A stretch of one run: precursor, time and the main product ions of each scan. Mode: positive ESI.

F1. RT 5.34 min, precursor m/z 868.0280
<pre>
621.980 : 999,
539.969 : 924,
703.972 : 882,
538.973 : 730,
620.971 : 569,
785.978 : 408,
292.963 : 320,
456.964 : 319,
457.956 : 283,
702.992 : 275,
374.962 : 196,
268.996 : 165,
375.964 : 149,
128.957 : 73,
293.974 : 73,
374.995 : 73,
104.994 : 56,
784.958 : 56,
105.000 : 37,
186.991 : 37,
269.997 : 37,
432.977 : 37
</pre>

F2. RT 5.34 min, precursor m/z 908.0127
<pre>
268.996 : 999,
433.006 : 369,
186.997 : 260,
104.989 : 120,
784.985 : 110,
866.984 : 94,
514.994 : 74,
702.977 : 74,
350.999 : 57,
538.977 : 57,
661.958 : 57,
702.948 : 57,
743.952 : 57,
743.983 : 57,
784.930 : 57,
785.005 : 57,
890.939 : 57,
187.994 : 37,
268.160 : 37,
270.002 : 37,
292.979 : 37,
351.023 : 37
</pre>

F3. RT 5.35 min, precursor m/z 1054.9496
<pre>
890.947 : 999,
972.949 : 681,
1054.956 : 341,
808.933 : 329,
726.956 : 205,
808.898 : 201,
726.911 : 163,
268.998 : 124,
515.026 : 124,
726.979 : 124,
809.013 : 124,
843.042 : 124,
597.044 : 81,
644.921 : 81,
726.994 : 81,
760.994 : 81,
831.032 : 81,
931.917 : 81,
340.062 : 43,
398.908 : 43,
432.997 : 43,
516.002 : 43
</pre>

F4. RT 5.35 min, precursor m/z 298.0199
<pre>
134.017 : 999,
134.031 : 500,
157.022 : 500
</pre>

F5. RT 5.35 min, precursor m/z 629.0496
<pre>
301.046 : 999,
383.057 : 848,
323.021 : 703,
219.031 : 698,
405.016 : 643,
487.050 : 416,
301.073 : 179,
383.090 : 179,
405.059 : 179,
547.140 : 179,
547.170 : 179,
136.946 : 120,
241.024 : 120,
268.985 : 120,
300.961 : 120,
383.112 : 120,
487.075 : 120,
136.933 : 60,
241.002 : 60,
268.996 : 60,
282.969 : 60,
282.988 : 60
</pre>

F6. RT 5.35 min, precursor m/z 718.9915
<pre>
269.001 : 999,
308.928 : 608,
391.011 : 608,
186.991 : 456,
292.943 : 456,
472.922 : 456,
473.008 : 456,
676.941 : 456,
104.998 : 304,
226.978 : 304,
292.960 : 304,
308.990 : 304,
390.933 : 304,
390.972 : 304,
456.976 : 304,
472.956 : 304,
473.026 : 304,
495.031 : 304,
554.928 : 304,
594.958 : 304,
676.974 : 304,
699.981 : 304
</pre>

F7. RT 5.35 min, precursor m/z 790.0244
<pre>
268.987 : 999,
186.991 : 416,
433.006 : 250,
433.032 : 250,
462.024 : 250,
514.994 : 250,
544.022 : 250,
544.045 : 250,
758.917 : 250,
758.972 : 250,
104.995 : 166,
187.007 : 166,
298.033 : 166,
351.002 : 166,
432.971 : 166,
462.043 : 166,
515.023 : 166,
572.975 : 166,
626.052 : 166,
654.970 : 166,
758.948 : 166,
758.952 : 166
</pre>

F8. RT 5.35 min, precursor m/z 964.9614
<pre>
718.958 : 999,
636.931 : 586,
800.944 : 586,
882.950 : 586,
620.964 : 469,
636.977 : 469,
718.999 : 469,
515.013 : 352,
554.968 : 352,
637.016 : 352,
882.987 : 352,
268.989 : 234,
308.953 : 234,
433.015 : 234,
472.999 : 234,
514.994 : 234,
515.048 : 234,
554.925 : 234,
702.977 : 234,
703.007 : 234,
741.058 : 234,
785.005 : 234
</pre>

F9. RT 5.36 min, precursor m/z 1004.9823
<pre>
840.970 : 999,
922.943 : 706,
840.913 : 496,
758.952 : 416,
922.977 : 333,
676.956 : 250,
1004.973 : 250,
268.992 : 166,
432.997 : 166,
514.988 : 166,
515.020 : 166,
676.919 : 166,
676.978 : 166,
677.015 : 166,
759.010 : 166,
922.883 : 166,
923.029 : 166,
594.920 : 83,
596.979 : 83,
675.987 : 83,
676.894 : 83,
759.041 : 83
</pre>

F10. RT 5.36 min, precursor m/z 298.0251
<pre>
134.023 : 999,
134.033 : 250
</pre>

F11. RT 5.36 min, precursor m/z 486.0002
<pre>
104.989 : 999,
128.951 : 882,
292.965 : 864,
186.993 : 704,
268.985 : 194,
374.962 : 155,
322.036 : 39,
350.980 : 39,
374.992 : 39,
456.973 : 39
</pre>

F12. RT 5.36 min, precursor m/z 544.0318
<pre>
134.021 : 999,
298.025 : 704,
186.989 : 282,
268.982 : 282,
269.003 : 282,
430.950 : 282,
104.995 : 141,
216.008 : 141,
216.030 : 141,
244.947 : 141,
326.942 : 141,
326.975 : 141,
408.948 : 141,
490.934 : 141,
490.968 : 141
</pre>

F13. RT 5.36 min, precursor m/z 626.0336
<pre>
298.025 : 999,
187.001 : 816,
269.003 : 816,
433.026 : 490,
104.991 : 327,
430.953 : 327,
433.003 : 327,
490.975 : 327,
512.926 : 327,
594.930 : 327,
594.954 : 327,
270.009 : 163,
297.991 : 163,
326.046 : 163,
326.924 : 163,
408.934 : 163,
408.956 : 163,
430.906 : 163,
490.931 : 163,
512.949 : 163,
594.910 : 163
</pre>

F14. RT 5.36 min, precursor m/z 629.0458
<pre>
301.046 : 999,
323.028 : 960,
383.035 : 772,
219.031 : 753,
405.036 : 600,
487.031 : 467,
487.050 : 260,
186.999 : 173,
136.928 : 87,
268.996 : 87,
284.960 : 87,
300.956 : 87,
301.090 : 87,
454.980 : 87,
487.081 : 87,
547.134 : 87
</pre>

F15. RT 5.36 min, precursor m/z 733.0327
<pre>
269.008 : 999,
187.001 : 629,
104.991 : 345,
538.960 : 345,
270.020 : 259,
432.994 : 259,
538.990 : 259,
620.960 : 259,
702.947 : 259,
128.952 : 173,
269.990 : 173,
271.000 : 173,
456.958 : 173,
515.000 : 173,
540.952 : 173,
569.019 : 173,
622.004 : 173,
703.980 : 173,
705.016 : 173,
188.005 : 86,
292.953 : 86,
292.967 : 86
</pre>

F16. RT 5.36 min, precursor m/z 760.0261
<pre>
618.001 : 999,
535.983 : 353,
514.003 : 283,
514.025 : 283,
536.035 : 282,
432.006 : 213,
700.000 : 213,
187.005 : 142,
268.989 : 142,
350.018 : 142,
432.038 : 142,
453.977 : 142,
454.004 : 142,
596.014 : 142,
700.040 : 142,
618.057 : 140,
104.989 : 71,
186.984 : 71,
371.999 : 71,
514.168 : 71,
595.939 : 71,
596.048 : 71
</pre>

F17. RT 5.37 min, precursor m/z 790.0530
<pre>
268.996 : 999,
298.033 : 501,
104.998 : 334,
186.993 : 334,
187.009 : 334,
433.000 : 334,
462.024 : 334,
462.061 : 334,
514.987 : 334,
544.025 : 334,
544.048 : 334,
298.001 : 167,
298.016 : 167,
350.978 : 167,
351.012 : 167,
380.027 : 167,
515.035 : 167,
572.954 : 167,
618.018 : 167,
654.945 : 167,
676.926 : 167
</pre>

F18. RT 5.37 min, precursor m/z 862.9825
<pre>
284.979 : 999,
432.997 : 999,
448.999 : 999,
186.987 : 500,
202.970 : 500,
268.989 : 500,
269.014 : 500,
284.956 : 500,
448.970 : 500,
450.967 : 500,
515.023 : 500,
515.054 : 500,
534.974 : 500,
535.049 : 500,
740.048 : 500,
784.973 : 500,
800.928 : 500
</pre>

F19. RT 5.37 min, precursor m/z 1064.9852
<pre>
1004.937 : 999,
922.934 : 842,
840.933 : 679,
840.978 : 491,
900.999 : 421,
818.976 : 390,
736.981 : 366,
1005.044 : 366,
900.966 : 292,
736.935 : 219,
758.956 : 219,
818.940 : 219,
819.012 : 219,
433.000 : 146,
572.961 : 146,
654.934 : 146,
654.984 : 146,
676.948 : 146,
737.012 : 146,
758.921 : 146,
819.084 : 146,
841.015 : 146
</pre>

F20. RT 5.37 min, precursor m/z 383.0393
<pre>
219.044 : 999,
201.027 : 289,
241.011 : 99,
104.004 : 66,
136.934 : 66,
175.050 : 66,
201.009 : 66,
219.081 : 66,
241.033 : 66,
62.983 : 33,
118.972 : 33,
128.949 : 33,
157.036 : 33,
159.989 : 33
</pre>

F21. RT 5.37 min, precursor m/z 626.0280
<pre>
268.998 : 999,
298.030 : 751,
187.001 : 583,
594.930 : 289,
104.997 : 271,
572.951 : 271,
134.023 : 217,
594.972 : 217,
326.939 : 163,
408.956 : 163,
433.009 : 163,
490.971 : 163,
512.939 : 163,
512.958 : 163,
187.996 : 108,
244.947 : 108,
408.931 : 108,
430.941 : 108,
433.032 : 108,
490.931 : 108,
512.907 : 108,
594.900 : 108
</pre>

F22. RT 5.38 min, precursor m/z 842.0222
<pre>
618.011 : 999,
699.985 : 530,
782.007 : 479,
268.994 : 277,
433.003 : 211,
269.012 : 169,
514.997 : 169,
535.973 : 169,
535.996 : 169,
782.047 : 169,
432.009 : 126,
514.015 : 126,
596.004 : 126,
781.948 : 126,
351.004 : 84,
432.038 : 84,
433.017 : 84,
453.998 : 84,
514.034 : 84,
595.935 : 84,
596.038 : 84,
596.065 : 84
</pre>

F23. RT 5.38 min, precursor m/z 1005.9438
<pre>
781.996 : 999,
864.011 : 899,
863.991 : 663,
782.027 : 658,
945.997 : 549,
864.053 : 431,
433.000 : 331,
699.992 : 331,
781.960 : 331,
841.965 : 331,
841.985 : 331,
946.045 : 331,
515.007 : 265,
597.002 : 265,
618.032 : 265,
923.980 : 265,
269.005 : 199,
759.928 : 199,
759.959 : 199,
760.009 : 199,
842.042 : 199,
923.938 : 199
</pre>

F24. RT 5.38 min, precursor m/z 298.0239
<pre>
134.025 : 999
</pre>

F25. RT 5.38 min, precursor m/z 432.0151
<pre>
350.020 : 999,
156.016 : 278,
371.991 : 117,
238.973 : 78,
371.978 : 78,
128.952 : 39,
134.031 : 39,
186.978 : 39,
238.958 : 39,
238.982 : 39,
350.060 : 39,
372.008 : 39
</pre>

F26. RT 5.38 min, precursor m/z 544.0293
<pre>
134.020 : 999,
298.026 : 999,
186.997 : 749,
269.001 : 749,
408.960 : 749,
269.019 : 500,
104.991 : 250,
216.020 : 250,
244.951 : 250,
326.932 : 250,
326.950 : 250,
348.925 : 250,
432.994 : 250,
490.944 : 250
</pre>

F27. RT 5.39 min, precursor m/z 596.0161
<pre>
350.010 : 999,
432.007 : 748,
454.013 : 310,
453.995 : 248,
268.992 : 124,
371.983 : 124,
372.005 : 124,
512.936 : 124,
536.002 : 124,
536.032 : 124,
186.989 : 62,
187.001 : 62,
269.008 : 62,
453.968 : 62,
513.993 : 62,
514.009 : 62,
514.035 : 62
</pre>

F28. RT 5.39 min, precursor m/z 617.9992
<pre>
371.986 : 999,
371.967 : 749,
453.992 : 749,
535.989 : 749,
372.008 : 500,
269.005 : 250,
292.939 : 250,
372.038 : 250,
454.022 : 250,
456.943 : 250,
535.967 : 250,
536.006 : 250,
536.032 : 250,
538.951 : 250,
538.983 : 250
</pre>

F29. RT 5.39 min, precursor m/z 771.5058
<pre>
269.001 : 999,
286.961 : 500,
433.000 : 500,
699.992 : 500
</pre>

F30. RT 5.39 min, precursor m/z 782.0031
<pre>
618.005 : 999,
269.005 : 333,
617.970 : 331,
535.989 : 250,
699.992 : 250,
618.050 : 248,
268.996 : 166,
453.986 : 166,
454.001 : 166,
536.032 : 166,
202.966 : 83,
432.994 : 83,
453.992 : 83,
535.957 : 83,
617.942 : 83
</pre>

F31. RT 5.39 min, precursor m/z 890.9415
<pre>
726.934 : 999,
644.932 : 807,
808.965 : 706,
562.918 : 642,
644.964 : 557,
398.908 : 217,
480.901 : 217,
480.932 : 217,
845.949 : 217,
890.943 : 217,
268.996 : 109,
350.996 : 109,
514.997 : 109,
562.882 : 109,
562.965 : 109,
808.878 : 109
</pre>

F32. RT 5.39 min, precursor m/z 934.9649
<pre>
524.950 : 999,
770.919 : 999,
770.954 : 999,
269.008 : 500,
433.029 : 500,
514.988 : 500,
538.947 : 500,
538.967 : 500,
606.925 : 500,
621.002 : 500,
679.009 : 500,
688.946 : 500,
771.001 : 500,
784.938 : 500,
785.021 : 500,
842.985 : 500,
852.936 : 500,
852.990 : 500
</pre>

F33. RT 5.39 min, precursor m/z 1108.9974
<pre>
432.994 : 999,
515.004 : 999,
186.999 : 666,
269.019 : 666,
433.015 : 666,
448.970 : 666,
514.994 : 666,
516.025 : 666,
530.997 : 666,
679.001 : 666,
761.005 : 666,
843.017 : 666,
843.058 : 666,
925.015 : 666,
1026.987 : 666,
1030.995 : 666,
1046.911 : 666,
597.003 : 333,
612.988 : 333,
679.056 : 333,
694.993 : 333,
760.982 : 333
</pre>

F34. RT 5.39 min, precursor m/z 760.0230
<pre>
617.994 : 999,
535.996 : 820,
432.015 : 375,
514.031 : 375,
187.001 : 308,
432.004 : 246,
536.028 : 246,
226.041 : 185,
269.017 : 185,
432.044 : 185,
453.980 : 185,
514.000 : 185,
596.011 : 185,
700.052 : 185,
226.240 : 123,
350.010 : 123,
433.015 : 123,
454.004 : 123,
595.990 : 123,
596.055 : 123,
699.985 : 123,
700.041 : 123
</pre>

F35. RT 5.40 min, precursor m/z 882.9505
<pre>
718.943 : 999,
554.942 : 936,
636.977 : 694,
554.975 : 509,
620.981 : 509,
472.947 : 407,
538.944 : 407,
718.984 : 407,
186.997 : 306,
374.957 : 306,
433.006 : 306,
472.993 : 306,
538.980 : 306,
620.936 : 306,
702.977 : 306,
800.912 : 306,
800.972 : 306,
268.987 : 204,
391.016 : 204,
456.973 : 204,
472.974 : 204,
554.988 : 204
</pre>

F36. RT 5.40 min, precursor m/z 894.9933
<pre>
268.998 : 999,
186.997 : 480,
269.012 : 480,
432.994 : 240,
515.020 : 240,
567.070 : 240,
730.974 : 240,
104.994 : 120,
269.988 : 120,
324.029 : 120,
433.018 : 120,
515.032 : 120,
566.983 : 120,
567.040 : 120,
689.975 : 120,
700.018 : 120,
700.971 : 120,
730.940 : 120,
730.993 : 120,
731.077 : 120,
731.244 : 120,
741.915 : 120
</pre>

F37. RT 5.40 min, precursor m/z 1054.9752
<pre>
890.951 : 999,
972.949 : 945,
808.926 : 468,
726.953 : 252,
808.985 : 220,
644.925 : 157,
931.939 : 117,
515.026 : 78,
726.892 : 78,
186.995 : 39,
268.982 : 39,
284.977 : 39,
432.983 : 39,
433.009 : 39,
480.920 : 39,
562.895 : 39,
562.942 : 39,
843.013 : 39,
849.939 : 39,
912.904 : 39,
924.981 : 39,
931.977 : 39
</pre>

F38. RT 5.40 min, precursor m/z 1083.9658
<pre>
1001.951 : 999,
960.972 : 924,
919.953 : 763,
919.996 : 630,
269.001 : 435,
879.000 : 348,
960.906 : 348,
1002.008 : 348,
186.997 : 261,
796.956 : 261,
878.916 : 261,
878.958 : 261,
1042.973 : 261,
1043.023 : 261,
433.021 : 174,
514.997 : 174,
837.941 : 174,
837.966 : 174,
920.038 : 174,
961.486 : 174,
964.019 : 174,
1002.453 : 174
</pre>

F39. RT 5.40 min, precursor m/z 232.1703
<pre>
232.171 : 999,
161.082 : 799,
160.074 : 599,
133.089 : 200,
146.055 : 200
</pre>

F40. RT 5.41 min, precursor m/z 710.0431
<pre>
536.016 : 999,
186.988 : 500,
269.003 : 500,
299.021 : 500,
453.992 : 500,
535.996 : 500,
557.975 : 500,
568.048 : 500,
268.989 : 250,
433.000 : 250,
464.026 : 250,
617.974 : 250,
618.019 : 250,
620.947 : 250
</pre>

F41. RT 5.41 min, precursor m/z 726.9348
<pre>
480.923 : 999,
398.928 : 496,
562.919 : 485,
316.930 : 274,
644.940 : 274,
128.952 : 110,
268.992 : 55,
292.948 : 55,
374.935 : 55,
398.959 : 55,
399.026 : 55,
432.997 : 55,
446.989 : 55,
479.430 : 55,
561.183 : 55
</pre>

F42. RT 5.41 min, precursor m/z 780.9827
<pre>
187.001 : 999,
268.987 : 999,
284.975 : 999,
433.009 : 999,
702.948 : 999,
703.019 : 999,
104.998 : 500,
202.964 : 500,
269.022 : 500,
371.052 : 500,
432.980 : 500,
433.021 : 500,
448.946 : 500,
449.009 : 500,
453.142 : 500,
514.982 : 500,
515.004 : 500,
515.996 : 500,
636.921 : 500,
639.146 : 500,
702.985 : 500
</pre>

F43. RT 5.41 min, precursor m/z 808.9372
<pre>
644.922 : 999,
644.957 : 604,
726.968 : 572,
562.915 : 569,
480.939 : 457,
644.975 : 455,
726.919 : 343,
268.994 : 229,
515.007 : 229,
562.975 : 229,
186.991 : 114,
284.968 : 114,
292.960 : 114,
398.908 : 114,
398.951 : 114,
433.000 : 114,
585.019 : 114,
726.983 : 114
</pre>

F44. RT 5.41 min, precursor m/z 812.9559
<pre>
268.989 : 999,
485.043 : 500,
485.064 : 500,
566.977 : 500,
567.007 : 500,
567.080 : 500,
644.918 : 500,
723.252 : 500
</pre>

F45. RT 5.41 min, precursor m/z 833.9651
<pre>
268.999 : 999,
269.017 : 999,
284.975 : 999,
186.990 : 500,
202.972 : 500,
284.982 : 500
</pre>

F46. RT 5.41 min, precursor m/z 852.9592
<pre>
442.937 : 999,
524.937 : 999,
606.970 : 999,
620.975 : 999,
688.980 : 999,
292.968 : 500,
432.974 : 500,
432.992 : 500,
456.976 : 500,
524.976 : 500,
538.941 : 500,
606.984 : 500,
620.926 : 500,
688.939 : 500,
702.978 : 500,
770.982 : 500,
844.981 : 500
</pre>

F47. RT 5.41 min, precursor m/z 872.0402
<pre>
269.001 : 999,
515.007 : 799,
433.009 : 599,
186.990 : 400,
269.017 : 400,
432.997 : 400,
462.031 : 400,
515.029 : 400,
544.013 : 400,
572.972 : 400,
840.930 : 400,
186.997 : 200,
298.016 : 200,
433.035 : 200,
515.049 : 200,
626.020 : 200,
708.031 : 200,
758.930 : 200,
758.960 : 200,
841.892 : 200
</pre>

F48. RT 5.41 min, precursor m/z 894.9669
<pre>
268.996 : 999,
269.008 : 999,
186.990 : 666,
104.994 : 333,
186.999 : 333,
515.001 : 333,
516.003 : 333,
567.007 : 333,
648.964 : 333,
649.007 : 333,
649.039 : 333,
730.963 : 333,
730.982 : 333,
771.950 : 333,
813.028 : 333
</pre>

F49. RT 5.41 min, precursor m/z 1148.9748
<pre>
1088.979 : 999,
820.960 : 500,
820.993 : 500,
821.017 : 500,
903.001 : 500,
924.930 : 500,
984.926 : 500,
1006.962 : 500,
1006.997 : 500,
1066.967 : 500,
1088.900 : 500,
1089.011 : 500,
269.003 : 250,
350.994 : 250,
448.976 : 250,
514.994 : 250,
760.990 : 250,
842.993 : 250,
902.921 : 250,
903.047 : 250,
925.007 : 250,
984.979 : 250
</pre>

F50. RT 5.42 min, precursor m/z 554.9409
<pre>
144.924 : 999,
226.999 : 999,
269.010 : 666,
128.960 : 333,
144.945 : 333,
144.984 : 333,
186.990 : 333,
187.009 : 333,
268.996 : 333,
269.024 : 333,
292.956 : 333,
308.926 : 333,
308.953 : 333,
308.968 : 333,
308.983 : 333,
331.033 : 333,
413.034 : 333
</pre>

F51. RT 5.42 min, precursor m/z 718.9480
<pre>
308.924 : 999,
472.932 : 799,
390.925 : 599,
390.958 : 599,
554.952 : 599,
144.926 : 400,
187.011 : 400,
268.985 : 400,
268.994 : 400,
374.946 : 400,
374.973 : 400,
390.983 : 400,
413.048 : 400,
456.958 : 400,
472.963 : 400,
495.037 : 400,
554.935 : 400,
104.987 : 200,
269.995 : 200,
292.941 : 200,
292.970 : 200,
390.994 : 200
</pre>

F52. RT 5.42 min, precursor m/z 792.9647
<pre>
268.987 : 999,
284.980 : 999,
186.988 : 500,
202.960 : 500,
269.003 : 500,
284.951 : 500,
300.939 : 500,
350.986 : 500,
366.984 : 500,
448.967 : 500,
448.988 : 500,
464.935 : 500,
464.968 : 500,
569.030 : 500
</pre>

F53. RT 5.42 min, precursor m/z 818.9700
<pre>
490.981 : 999,
408.954 : 626,
433.003 : 626,
268.996 : 470,
350.999 : 470,
514.994 : 470,
515.017 : 470,
572.955 : 470,
654.971 : 470,
433.015 : 313,
573.005 : 313,
654.931 : 313,
654.999 : 313,
104.992 : 157,
186.986 : 157,
408.928 : 157,
491.093 : 157,
512.946 : 157,
515.045 : 157,
515.065 : 157,
573.059 : 157,
597.010 : 157
</pre>

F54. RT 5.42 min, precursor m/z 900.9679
<pre>
654.960 : 999,
490.972 : 799,
572.952 : 799,
736.959 : 799,
676.949 : 599,
269.003 : 400,
433.003 : 400,
514.988 : 400,
515.001 : 400,
594.958 : 400,
676.913 : 400,
676.971 : 400,
736.993 : 400,
758.933 : 400,
758.957 : 400,
244.954 : 200,
269.012 : 200,
408.960 : 200,
433.015 : 200,
491.047 : 200,
530.978 : 200,
572.034 : 200
</pre>

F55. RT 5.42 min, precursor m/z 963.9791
<pre>
268.999 : 999,
740.041 : 999,
740.064 : 999,
432.997 : 500,
488.059 : 500,
515.033 : 500,
635.953 : 500,
658.031 : 500,
716.936 : 500,
717.986 : 500,
904.010 : 500,
948.970 : 500
</pre>

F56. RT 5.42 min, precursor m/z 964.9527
<pre>
800.948 : 999,
718.932 : 733,
718.969 : 657,
636.949 : 409,
554.949 : 329,
702.970 : 329,
784.986 : 329,
866.997 : 329,
882.908 : 327,
882.975 : 327,
620.975 : 246,
636.978 : 246,
702.989 : 246,
785.013 : 246,
882.925 : 246,
801.020 : 244,
269.001 : 164,
472.923 : 164,
472.944 : 164,
514.978 : 164,
514.991 : 164,
538.967 : 164
</pre>

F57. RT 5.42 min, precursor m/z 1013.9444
<pre>
890.952 : 999,
268.989 : 666,
768.027 : 666,
850.034 : 666,
890.914 : 666,
931.939 : 666,
972.936 : 666,
269.012 : 333,
514.994 : 333,
604.021 : 333,
808.934 : 333,
849.915 : 333,
849.956 : 333,
893.886 : 333,
931.870 : 333,
931.901 : 333,
931.969 : 333
</pre>

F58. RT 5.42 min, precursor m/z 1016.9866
<pre>
852.990 : 999,
770.962 : 799,
853.007 : 799,
770.989 : 599,
433.015 : 400,
770.931 : 400,
771.017 : 400,
785.002 : 400,
785.025 : 400,
934.957 : 400,
934.983 : 400,
935.018 : 400,
949.000 : 400,
432.989 : 200,
514.998 : 200,
620.989 : 200,
628.963 : 200,
678.961 : 200,
688.924 : 200,
688.958 : 200,
702.963 : 200,
763.089 : 200
</pre>

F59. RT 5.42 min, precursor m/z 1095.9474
<pre>
1013.966 : 999,
972.950 : 799,
931.892 : 599,
1013.997 : 599,
269.010 : 400,
931.943 : 400,
972.897 : 400,
972.985 : 400,
1013.921 : 400,
1054.979 : 400,
268.987 : 200,
514.991 : 200,
931.999 : 200,
973.427 : 200,
1014.033 : 200,
1014.409 : 200,
1036.042 : 200,
1054.906 : 200,
1054.934 : 200
</pre>

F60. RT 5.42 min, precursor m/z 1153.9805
<pre>
515.010 : 999,
433.015 : 483,
1030.982 : 483,
1030.955 : 389,
1031.022 : 389,
1071.990 : 389,
1112.972 : 389,
596.986 : 291,
679.009 : 291,
907.944 : 291,
948.978 : 291,
949.039 : 291,
1113.000 : 291,
1113.038 : 291,
268.999 : 194,
597.017 : 194,
785.021 : 194,
867.009 : 194,
867.047 : 194,
948.948 : 194,
1112.930 : 194,
268.982 : 97
</pre>

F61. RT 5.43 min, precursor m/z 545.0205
<pre>
135.004 : 999,
299.011 : 599,
299.031 : 599,
186.999 : 400,
269.001 : 400,
246.941 : 200,
298.016 : 200,
299.079 : 200,
408.934 : 200,
430.929 : 200,
455.169 : 200
</pre>

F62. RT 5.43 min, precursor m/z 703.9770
<pre>
292.965 : 999,
293.961 : 437,
375.972 : 348,
457.968 : 293,
374.957 : 291,
539.972 : 234,
456.958 : 168,
128.955 : 161,
186.999 : 122,
268.994 : 116,
104.991 : 92,
269.017 : 92,
539.991 : 92,
538.950 : 69,
621.983 : 69,
644.939 : 69,
186.978 : 46,
270.002 : 46,
456.928 : 46,
480.941 : 46,
538.931 : 46,
645.971 : 46
</pre>

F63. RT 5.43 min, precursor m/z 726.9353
<pre>
480.913 : 999,
562.951 : 693,
398.925 : 437,
644.925 : 146,
316.927 : 145,
128.949 : 87,
644.960 : 87,
187.001 : 58,
268.987 : 58,
269.008 : 58,
292.948 : 58,
104.987 : 29,
292.970 : 29,
433.009 : 29,
515.003 : 29,
644.992 : 29
</pre>

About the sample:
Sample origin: Homo sapiens
Acquired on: ABI Sciex 6600 TripleTOF
Genotype: circLARP2 knockout
Strain: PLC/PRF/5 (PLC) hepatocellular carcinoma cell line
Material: Cultured cells
This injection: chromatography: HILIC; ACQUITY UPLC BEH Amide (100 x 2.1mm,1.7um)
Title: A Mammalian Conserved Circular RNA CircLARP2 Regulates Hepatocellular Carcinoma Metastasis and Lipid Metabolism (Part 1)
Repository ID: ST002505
